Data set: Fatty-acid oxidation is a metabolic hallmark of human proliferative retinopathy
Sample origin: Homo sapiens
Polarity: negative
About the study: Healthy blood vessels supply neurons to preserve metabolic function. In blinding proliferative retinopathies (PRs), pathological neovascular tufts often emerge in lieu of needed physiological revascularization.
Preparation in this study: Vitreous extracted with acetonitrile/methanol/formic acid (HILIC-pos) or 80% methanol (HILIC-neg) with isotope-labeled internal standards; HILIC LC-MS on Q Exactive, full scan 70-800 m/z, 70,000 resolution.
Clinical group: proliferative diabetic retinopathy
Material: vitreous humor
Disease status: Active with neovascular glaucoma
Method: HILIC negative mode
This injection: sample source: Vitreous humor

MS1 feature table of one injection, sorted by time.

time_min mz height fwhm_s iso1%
4.45 463.043 1.3e5 4 -
4.45 100.497 1.7e5 19 -
4.45 321.018 1.3e5 2 -
4.46 141.012 1.5e6 8 -
4.46 220.008 2.0e5 4 -
4.46 117.019 2.8e5 5 -
4.46 349.192 1.2e5 5 -
4.47 309.105 3.4e5 9 -
4.47 131.083 1.4e6 2 -
4.47 303.118 3.3e5 5 -
4.47 135.036 3.1e5 4 -
4.47 117.001 2.8e5 14 -
4.47 175.035 2.5e5 6 -
4.47 391.108 1.8e5 6 -
4.49 213.086 6.3e5 8 -
4.49 199.107 3.5e5 9 -
4.49 163.061 1.3e5 3 -
4.49 507.295 1.7e5 5 -
4.49 438.276 1.7e5 2 -
4.49 555.356 1.4e5 1 -
4.50 131.083 1.4e6 1 -
4.50 212.084 3.0e5 3 -
4.50 185.091 2.7e5 7 -
4.50 142.023 2.6e5 4 -
4.50 469.289 2.1e5 4 -
4.50 371.186 1.9e5 3 -
4.50 214.079 1.7e5 4 -
4.50 73.029 1.7e5 1 -
4.50 528.355 1.6e5 4 -
4.50 478.270 1.4e5 2 -
4.50 359.031 1.4e5 4 -
4.50 487.284 1.3e5 1 -
4.50 108.996 7.9e5 18 -
4.50 418.249 1.5e5 2 -
4.50 71.014 1.5e5 3 -
4.50 571.398 1.3e5 2 -
4.50 289.072 1.3e5 3 -
4.51 406.250 3.2e5 29 -
4.51 637.357 1.4e5 2 -
4.51 492.990 1.3e5 2 -
4.51 357.170 3.2e5 9 -
4.51 155.046 1.8e5 3 -
4.51 457.297 1.7e5 1 -
4.51 601.343 1.3e5 8 -
4.52 496.281 1.6e5 3 -
4.52 497.313 6.5e5 25 -
4.52 175.051 2.6e5 7 -
4.52 175.036 2.3e5 5 -
4.52 489.323 1.4e5 3 -
4.52 512.331 1.1e6 29 -
4.52 451.307 2.9e5 30 -
4.52 267.090 2.8e5 28 -
4.52 509.314 1.9e5 3 -
4.52 525.308 1.3e5 1 -
4.52 313.186 1.3e5 3 -
4.53 94.981 1.3e6 3 -
4.53 131.083 1.3e6 2 -
4.53 141.024 1.1e6 5 -
4.53 408.284 7.4e5 29 -
4.53 471.297 3.5e5 24 -
4.53 181.051 2.6e5 5 -
4.53 278.154 2.4e5 13 -
4.53 597.413 1.8e5 7 -
4.53 580.387 1.7e5 5 -
4.53 515.300 1.6e5 6 -
4.53 261.057 1.3e5 3 -
4.53 619.347 1.2e5 2 -
4.53 450.323 2.8e5 27 27
4.53 205.054 2.8e5 31 -
4.54 138.020 1.3e5 3 -
4.55 141.012 1.4e6 4 -
4.55 108.996 9.7e5 3 -
4.55 382.202 1.5e5 9 -
4.55 289.072 1.3e5 4 -
4.55 94.981 1.5e6 2 -
4.55 495.304 2.9e5 14 -
4.56 513.329 2.0e5 2 -
4.56 536.360 1.4e5 3 -
4.56 83.036 1.7e5 4 -
4.56 283.029 1.7e5 13 -
4.57 476.339 3.8e5 28 -
4.57 475.307 3.5e5 16 -
4.57 142.023 2.7e5 7 -
4.57 538.346 2.5e5 16 -
4.57 539.323 1.9e5 9 -
4.57 492.334 1.6e5 12 -
4.57 347.212 1.6e5 7 -
4.57 426.294 1.6e5 10 -
4.58 467.302 7.5e5 29 -
4.58 192.070 6.4e5 31 -
4.58 554.372 5.0e5 28 -
4.58 225.080 4.9e5 32 -
4.58 459.312 3.5e5 16 -
4.58 286.105 3.1e5 15 -
4.58 599.381 3.0e5 28 -
4.58 175.051 2.8e5 4 -
4.58 523.328 2.8e5 9 -
4.58 420.265 2.7e5 27 -
4.58 480.286 2.1e5 8 -
4.58 382.249 1.9e5 3 -
